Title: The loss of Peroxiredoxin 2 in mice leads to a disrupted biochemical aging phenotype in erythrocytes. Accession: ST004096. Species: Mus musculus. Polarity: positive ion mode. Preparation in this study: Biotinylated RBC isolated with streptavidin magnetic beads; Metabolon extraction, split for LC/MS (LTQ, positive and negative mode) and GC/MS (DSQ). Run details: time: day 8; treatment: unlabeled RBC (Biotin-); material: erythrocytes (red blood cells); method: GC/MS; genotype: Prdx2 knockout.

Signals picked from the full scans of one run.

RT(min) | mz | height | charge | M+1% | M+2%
17.26 | 205.2 | 2.2e5 | - | - | -
17.26 | 344.1 | 7.4e4 | - | - | -
17.27 | 149.0 | 1.1e5 | - | - | -
17.27 | 97.1 | 1.0e5 | - | - | -
17.27 | 103.1 | 8.3e4 | - | - | -
17.27 | 58.8 | 7.1e4 | - | - | -
17.27 | 57.1 | 6.3e4 | - | - | -
17.28 | 133.3 | 1.7e5 | - | - | -
17.28 | 192.1 | 1.5e5 | - | - | -
17.28 | 77.9 | 8.2e4 | - | - | -
17.28 | 357.1 | 7.2e4 | - | - | -
17.28 | 96.1 | 2.7e5 | - | - | -
17.28 | 203.0 | 8.0e4 | - | - | -
17.28 | 132.0 | 7.6e4 | - | - | -
17.28 | 279.0 | 7.0e4 | - | - | -
17.28 | 223.3 | 6.8e4 | 1 | 22 | -
17.29 | 194.1 | 1.0e5 | - | - | -
17.29 | 428.8 | 8.7e4 | - | - | -
17.29 | 220.5 | 8.2e4 | - | - | -
17.29 | 297.2 | 6.3e4 | - | - | -
17.29 | 415.2 | 1.0e5 | - | - | -
17.29 | 328.1 | 9.2e4 | - | - | -
17.29 | 311.1 | 8.5e4 | - | - | -
17.29 | 339.9 | 7.5e4 | - | - | -
17.30 | 399.1 | 8.0e4 | - | - | -
17.30 | 189.0 | 6.5e4 | - | - | -
17.30 | 205.6 | 1.8e5 | - | - | -
17.30 | 95.5 | 1.6e5 | - | - | -
17.30 | 253.2 | 9.9e4 | - | - | -
17.30 | 250.2 | 8.3e4 | - | - | -
17.31 | 249.0 | 1.5e5 | - | - | -
17.31 | 220.8 | 7.3e4 | - | - | -
17.31 | 401.0 | 6.4e4 | - | - | -
17.31 | 265.5 | 6.3e4 | - | - | -
17.31 | 135.4 | 6.4e4 | - | - | -
17.33 | 97.0 | 8.7e4 | - | - | -
17.33 | 266.2 | 7.9e4 | - | - | -
17.33 | 356.2 | 9.4e4 | - | - | -
17.33 | 279.4 | 8.9e4 | - | - | -
17.34 | 340.4 | 1.3e5 | - | - | -
17.34 | 134.5 | 8.7e4 | - | - | -
17.34 | 134.1 | 7.1e4 | - | - | -
17.34 | 329.1 | 6.5e4 | - | - | -
17.35 | 203.5 | 7.0e4 | - | - | -
17.35 | 324.5 | 6.6e4 | - | - | -
17.35 | 269.2 | 7.0e4 | - | - | -
17.36 | 146.3 | 1.1e5 | - | - | -
17.36 | 340.6 | 1.6e5 | - | - | -
17.37 | 203.1 | 6.4e4 | - | - | -
17.37 | 280.0 | 1.1e5 | - | - | -
17.38 | 284.2 | 7.6e4 | - | - | -
17.38 | 280.6 | 2.7e5 | - | - | -
17.38 | 72.2 | 2.4e5 | - | - | -
17.38 | 192.5 | 1.7e5 | - | - | -
17.38 | 119.0 | 1.0e5 | - | - | -
17.38 | 131.1 | 8.0e4 | - | - | -
17.38 | 163.0 | 7.4e4 | - | - | -
17.38 | 179.1 | 7.5e4 | - | - | -
17.38 | 223.3 | 7.5e4 | - | - | -
17.38 | 81.1 | 7.0e4 | - | - | -
17.39 | 96.6 | 1.5e5 | - | - | -
17.39 | 204.4 | 1.0e5 | - | - | -
17.39 | 489.2 | 6.6e4 | - | - | -
17.39 | 313.2 | 6.4e4 | - | - | -
17.40 | 129.1 | 1.4e5 | - | - | -
17.40 | 135.1 | 1.3e5 | - | - | -
17.40 | 103.0 | 8.1e4 | - | - | -
17.40 | 97.1 | 7.7e4 | - | - | -
17.40 | 312.2 | 1.6e5 | 1 | 34 | -
17.40 | 356.1 | 9.5e4 | - | - | -
17.40 | 210.3 | 6.7e4 | - | - | -
17.40 | 57.2 | 6.4e4 | - | - | -
17.40 | 77.0 | 8.8e4 | - | - | -
17.40 | 342.9 | 8.1e4 | - | - | -
17.41 | 310.9 | 1.0e5 | - | - | -
17.41 | 210.1 | 8.6e4 | - | - | -
17.41 | 194.2 | 8.0e4 | - | - | -
17.41 | 197.2 | 7.9e4 | - | - | -
17.41 | 401.0 | 7.2e4 | - | - | -
17.41 | 145.7 | 7.1e4 | - | - | -
17.41 | 66.0 | 6.7e4 | - | - | -
17.42 | 133.2 | 1.5e5 | - | - | -
17.42 | 431.2 | 7.9e4 | 1 | 34 | -
17.43 | 356.5 | 6.3e4 | - | - | -
17.43 | 343.1 | 1.6e5 | - | - | -
17.43 | 430.1 | 1.5e5 | - | - | -
17.43 | 67.1 | 6.5e4 | - | - | -
17.44 | 163.0 | 9.7e4 | - | - | -
17.44 | 266.2 | 9.1e4 | - | - | -
17.45 | 118.7 | 7.1e4 | - | - | -
17.45 | 165.1 | 6.6e4 | - | - | -
17.45 | 204.7 | 1.3e5 | - | - | -
17.45 | 132.4 | 1.1e5 | - | - | -
17.45 | 177.0 | 1.3e5 | - | - | -
17.45 | 222.3 | 7.1e4 | - | - | -
17.45 | 77.2 | 6.8e4 | - | - | -
17.46 | 340.3 | 1.4e5 | - | - | -
17.46 | 428.8 | 1.1e5 | - | - | -
17.46 | 190.4 | 7.2e4 | - | - | -
17.47 | 87.1 | 6.9e4 | - | - | -
17.48 | 191.2 | 2.5e5 | - | - | -
17.48 | 131.0 | 1.0e5 | - | - | -
17.48 | 72.2 | 2.1e5 | - | - | -
17.48 | 96.8 | 1.0e5 | - | - | -
17.50 | 117.1 | 9.3e4 | - | - | -
17.50 | 268.0 | 6.6e4 | - | - | -
17.51 | 146.3 | 1.2e5 | - | - | -
17.51 | 95.1 | 7.1e4 | - | - | -
17.51 | 205.5 | 1.8e5 | - | - | -
17.52 | 59.1 | 1.0e5 | - | - | -
17.52 | 401.2 | 6.5e4 | - | - | -
17.52 | 78.1 | 6.8e4 | - | - | -
17.52 | 280.3 | 1.6e5 | - | - | -
17.52 | 249.0 | 1.0e5 | - | - | -
17.52 | 269.1 | 8.2e4 | - | - | -
17.52 | 354.6 | 6.4e4 | - | - | -
17.53 | 415.2 | 1.3e5 | 1 | 34 | -
17.54 | 192.2 | 1.4e5 | - | - | -
17.54 | 340.4 | 2.4e5 | - | - | -
17.54 | 119.0 | 1.2e5 | - | - | -
17.54 | 204.2 | 7.2e4 | - | - | -
17.54 | 203.2 | 6.8e4 | - | - | -
17.54 | 195.1 | 6.7e4 | - | - | -
17.55 | 253.1 | 8.2e4 | - | - | -
17.55 | 399.3 | 8.0e4 | - | - | -
17.55 | 72.4 | 2.7e5 | - | - | -
17.55 | 356.0 | 7.8e4 | - | - | -
17.55 | 219.1 | 7.8e4 | - | - | -
17.56 | 279.8 | 9.4e4 | - | - | -
17.56 | 430.1 | 9.0e4 | - | - | -
17.57 | 294.9 | 7.1e4 | - | - | -
17.57 | 179.1 | 7.5e4 | - | - | -
17.57 | 67.0 | 6.7e4 | - | - | -
17.57 | 339.0 | 6.4e4 | - | - | -
17.58 | 193.1 | 2.4e5 | - | - | -
17.58 | 401.1 | 7.5e4 | - | - | -
17.59 | 190.2 | 1.1e5 | - | - | -
17.59 | 223.2 | 7.5e4 | - | - | -
17.59 | 103.0 | 6.5e4 | - | - | -
17.59 | 269.2 | 6.3e4 | - | - | -
17.60 | 194.1 | 6.7e4 | - | - | -
17.60 | 132.5 | 1.3e5 | - | - | -
17.60 | 105.1 | 6.3e4 | - | - | -
17.60 | 280.3 | 1.8e5 | - | - | -
17.60 | 77.1 | 9.6e4 | - | - | -
17.60 | 295.2 | 7.7e4 | - | - | -
17.60 | 71.7 | 6.9e4 | - | - | -
17.61 | 222.2 | 6.8e4 | - | - | -
17.61 | 431.3 | 6.5e4 | - | - | -
17.61 | 328.1 | 9.1e4 | - | - | -
17.61 | 220.6 | 9.0e4 | - | - | -
17.62 | 55.0 | 1.4e5 | - | - | -
17.62 | 149.1 | 9.3e4 | - | - | -
17.62 | 71.1 | 8.0e4 | - | - | -
17.62 | 204.1 | 7.2e4 | - | - | -
17.62 | 324.1 | 7.1e4 | - | - | -
17.63 | 78.1 | 1.1e5 | - | - | -
17.63 | 197.1 | 6.8e4 | - | - | -
17.63 | 219.2 | 6.6e4 | - | - | -
17.63 | 284.2 | 6.9e4 | - | - | -
17.63 | 135.4 | 6.8e4 | - | - | -
17.63 | 423.5 | 6.7e4 | - | - | -
17.64 | 177.9 | 7.5e4 | - | - | -
17.65 | 415.1 | 1.2e5 | - | - | -
17.65 | 324.7 | 1.8e5 | - | - | -
17.65 | 205.1 | 1.8e5 | - | - | -
17.65 | 279.1 | 7.5e4 | - | - | -
17.65 | 146.6 | 1.9e5 | - | - | -
17.65 | 339.5 | 6.9e4 | - | - | -
17.66 | 251.1 | 9.0e4 | - | - | -
17.66 | 132.2 | 8.5e4 | - | - | -
17.66 | 120.3 | 6.5e4 | - | - | -
17.66 | 284.2 | 6.4e4 | - | - | -
17.67 | 190.5 | 1.7e5 | - | - | -
17.67 | 239.0 | 1.1e5 | - | - | -
17.67 | 343.7 | 7.3e4 | - | - | -
17.67 | 118.5 | 6.3e4 | - | - | -
17.67 | 204.5 | 1.1e5 | - | - | -
17.68 | 265.1 | 1.4e5 | - | - | -
17.68 | 343.1 | 1.3e5 | - | - | -
17.68 | 176.7 | 7.5e4 | - | - | -
17.68 | 344.3 | 6.6e4 | - | - | -
17.69 | 295.1 | 6.5e4 | - | - | -
17.69 | 95.0 | 7.5e4 | - | - | -
17.69 | 356.0 | 9.1e4 | - | - | -
17.69 | 279.5 | 6.4e4 | - | - | -
17.70 | 102.8 | 7.2e4 | - | - | -
17.70 | 339.1 | 6.4e4 | - | - | -
17.71 | 135.1 | 1.1e5 | - | - | -
17.71 | 326.1 | 9.4e4 | - | - | -
17.72 | 268.9 | 7.0e4 | 1 | 27 | -
17.72 | 204.0 | 1.1e5 | - | - | -
17.72 | 103.1 | 6.9e4 | - | - | -
17.72 | 148.2 | 1.5e5 | - | - | -
17.72 | 222.2 | 8.1e4 | - | - | -
17.73 | 72.2 | 1.4e5 | - | - | -
17.73 | 117.1 | 7.0e4 | - | - | -
17.73 | 179.1 | 6.3e4 | - | - | -
17.74 | 210.2 | 9.3e4 | - | - | -
17.74 | 237.1 | 7.7e4 | - | - | -
17.74 | 197.2 | 6.9e4 | - | - | -
17.75 | 356.2 | 7.3e4 | - | - | -
17.76 | 190.5 | 9.8e4 | - | - | -
17.76 | 268.1 | 8.3e4 | - | - | -
17.76 | 149.1 | 1.1e5 | - | - | -
17.76 | 132.2 | 7.9e4 | - | - | -
17.76 | 97.1 | 7.8e4 | - | - | -
17.77 | 415.1 | 1.2e5 | - | - | -
17.77 | 145.2 | 9.2e4 | - | - | -
17.77 | 253.1 | 9.2e4 | - | - | -
17.77 | 162.6 | 7.4e4 | - | - | -
17.77 | 344.1 | 6.3e4 | - | - | -
17.78 | 146.3 | 1.0e5 | - | - | -
17.78 | 115.1 | 9.0e4 | - | - | -
17.79 | 429.9 | 7.4e4 | - | - | -
17.80 | 55.1 | 9.2e4 | - | - | -
17.80 | 295.1 | 6.5e4 | - | - | -
17.81 | 355.1 | 1.9e5 | 1 | 37 | 26
17.81 | 324.9 | 1.6e5 | - | - | -
17.81 | 103.0 | 8.1e4 | - | - | -
17.81 | 178.9 | 6.6e4 | - | - | -
17.81 | 264.5 | 6.3e4 | - | - | -
17.81 | 205.7 | 1.9e5 | - | - | -
17.81 | 165.1 | 7.0e4 | - | - | -
17.81 | 223.1 | 7.0e4 | - | - | -
17.82 | 429.2 | 2.1e5 | - | - | -
17.82 | 69.0 | 6.4e4 | - | - | -
17.82 | 59.1 | 1.1e5 | - | - | -
17.82 | 401.1 | 8.4e4 | - | - | -
17.82 | 203.3 | 7.2e4 | - | - | -
17.83 | 146.3 | 1.2e5 | - | - | -
17.83 | 95.3 | 7.9e4 | - | - | -
17.83 | 251.1 | 7.9e4 | - | - | -
17.83 | 284.2 | 7.5e4 | - | - | -
17.83 | 340.0 | 7.0e4 | - | - | -
17.84 | 266.3 | 7.3e4 | - | - | -
17.84 | 71.3 | 7.2e4 | - | - | -
17.84 | 206.2 | 3.0e5 | - | - | -
17.84 | 428.8 | 1.6e5 | - | - | -
17.84 | 96.8 | 1.1e5 | - | - | -
17.84 | 340.3 | 9.6e4 | - | - | -
17.85 | 205.2 | 2.0e5 | - | - | -
17.85 | 177.0 | 1.2e5 | - | - | -
17.85 | 429.5 | 1.1e5 | - | - | -
17.85 | 326.0 | 1.1e5 | - | - | -
17.86 | 251.1 | 8.7e4 | - | - | -
17.86 | 279.9 | 7.6e4 | - | - | -
17.86 | 280.5 | 2.3e5 | - | - | -
17.86 | 72.0 | 1.3e5 | - | - | -
17.86 | 117.0 | 6.3e4 | - | - | -
17.87 | 161.0 | 6.7e4 | - | - | -
17.87 | 252.7 | 7.2e4 | - | - | -
17.87 | 219.1 | 6.3e4 | - | - | -
17.88 | 135.1 | 1.2e5 | - | - | -
17.88 | 430.1 | 1.0e5 | 1 | 42 | -
17.88 | 414.6 | 6.7e4 | - | - | -
17.89 | 237.1 | 6.5e4 | - | - | -
17.89 | 398.9 | 8.0e4 | - | - | -
17.90 | 78.1 | 7.6e4 | - | - | -
17.90 | 72.4 | 2.5e5 | - | - | -
17.90 | 210.1 | 1.0e5 | 1 | 19 | -
17.90 | 340.0 | 9.2e4 | - | - | -
17.91 | 324.8 | 1.5e5 | - | - | -
17.91 | 326.6 | 8.9e4 | - | - | -
17.91 | 401.2 | 7.7e4 | 1 | 28 | -
17.91 | 249.1 | 1.1e5 | - | - | -
17.91 | 268.1 | 1.0e5 | - | - | -
17.91 | 145.7 | 7.3e4 | - | - | -
17.92 | 204.1 | 6.5e4 | - | - | -
17.92 | 325.6 | 8.7e4 | - | - | -
17.93 | 284.2 | 6.8e4 | - | - | -
17.93 | 72.2 | 2.2e5 | - | - | -
17.93 | 177.1 | 1.2e5 | - | - | -
17.93 | 253.1 | 6.8e4 | - | - | -
17.93 | 383.1 | 6.6e4 | - | - | -
17.94 | 279.4 | 8.1e4 | - | - | -
17.94 | 190.3 | 7.1e4 | - | - | -
17.94 | 223.2 | 7.4e4 | - | - | -
17.94 | 197.0 | 6.8e4 | - | - | -
17.95 | 134.1 | 8.8e4 | - | - | -
17.95 | 205.6 | 2.2e5 | - | - | -
17.95 | 356.3 | 7.3e4 | - | - | -
17.95 | 222.2 | 7.1e4 | - | - | -
17.95 | 89.2 | 6.3e4 | - | - | -
17.96 | 176.2 | 6.3e4 | - | - | -
17.96 | 431.1 | 8.3e4 | - | - | -
17.96 | 329.0 | 7.3e4 | 1 | 18 | -
17.96 | 88.7 | 6.4e4 | - | - | -
17.97 | 328.1 | 8.0e4 | - | - | -
17.98 | 204.5 | 1.1e5 | - | - | -
17.98 | 149.1 | 1.2e5 | - | - | -
17.98 | 428.8 | 1.1e5 | - | - | -
17.99 | 253.1 | 9.9e4 | - | - | -
17.99 | 117.0 | 8.9e4 | - | - | -
18.00 | 315.1 | 7.9e4 | - | - | -
18.00 | 489.3 | 7.6e4 | 1 | 25 | -
18.00 | 269.1 | 7.3e4 | - | - | -
18.02 | 280.3 | 1.4e5 | - | - | -
18.02 | 279.7 | 7.1e4 | - | - | -
18.03 | 267.2 | 1.5e5 | - | - | -
